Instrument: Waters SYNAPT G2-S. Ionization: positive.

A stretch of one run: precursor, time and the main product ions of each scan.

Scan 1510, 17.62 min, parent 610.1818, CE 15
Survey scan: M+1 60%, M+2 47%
strong (>30%): 221.0835 266.9984 281.0511 355.0696
medium (5-30%): 147.0662 218.2419 282.0492 326.9674 356.0705 400.9846

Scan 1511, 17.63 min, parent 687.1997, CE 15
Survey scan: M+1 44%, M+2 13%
strong (>30%): 221.0846 341.0175 342.0189 343.0152 344.0181 431.0844
medium (5-30%): 147.0667 207.0319 355.0704 357.0666

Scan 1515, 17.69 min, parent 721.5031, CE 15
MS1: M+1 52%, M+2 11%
strong (>30%): 121.0671 321.3046 443.3177 473.6945 482.9005 491.4949 552.2485 679.6411 704.7330 721.5116

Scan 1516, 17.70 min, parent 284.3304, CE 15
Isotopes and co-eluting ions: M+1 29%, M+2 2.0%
strong (>30%): 284.3315
medium (5-30%): 250.9684
weak (<5%): 135.1081 180.9641 201.0194 240.2291 242.9483 250.9599 252.9505 266.9999

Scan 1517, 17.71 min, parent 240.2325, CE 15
strong (>30%): 138.8947 212.1356 240.2318
medium (5-30%): 138.8151 140.0603 199.0576 199.0995 214.0957 214.1031 226.0772

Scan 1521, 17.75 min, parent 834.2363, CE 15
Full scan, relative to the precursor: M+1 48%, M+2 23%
strong (>30%): 221.0851 266.9982 281.0506 282.0508 355.0691 356.0689 357.0659
medium (5-30%): 147.0648 267.9998 341.0163

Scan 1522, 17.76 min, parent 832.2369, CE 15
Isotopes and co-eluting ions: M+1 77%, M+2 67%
strong (>30%): 221.0846 266.9991 281.0508 355.0689 356.0700
medium (5-30%): 147.0661 207.0324 282.0511 341.0185 357.0651

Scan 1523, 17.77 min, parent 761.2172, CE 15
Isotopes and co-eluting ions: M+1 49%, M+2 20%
strong (>30%): 147.0660 207.0314 221.0852 281.0498 282.0511 283.0492 341.0166 342.0174 343.0144
medium (5-30%): 761.2153

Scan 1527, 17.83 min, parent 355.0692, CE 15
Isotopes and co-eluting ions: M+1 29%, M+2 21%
strong (>30%): 250.9663 266.9997
medium (5-30%): 222.9358 251.9642 268.0019 268.9976 324.9854 326.9636 339.1890 341.0141

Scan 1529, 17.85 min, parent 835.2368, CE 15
strong (>30%): 207.0330 221.0828 281.0524 282.0490 283.0473 355.0687 356.0674 357.0690
medium (5-30%): 281.0446 835.2298

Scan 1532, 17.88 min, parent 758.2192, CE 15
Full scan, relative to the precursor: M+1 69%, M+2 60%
strong (>30%): 281.0510 341.0173
medium (5-30%): 147.0663 207.0318 221.0844 282.0510 342.0183 355.0695 415.0356 429.0882

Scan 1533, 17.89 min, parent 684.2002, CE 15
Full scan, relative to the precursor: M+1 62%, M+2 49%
strong (>30%): 207.0322 221.0845 341.0169 355.0698 429.0873
medium (5-30%): 147.0656 266.9981 281.0512 342.0179 343.0149
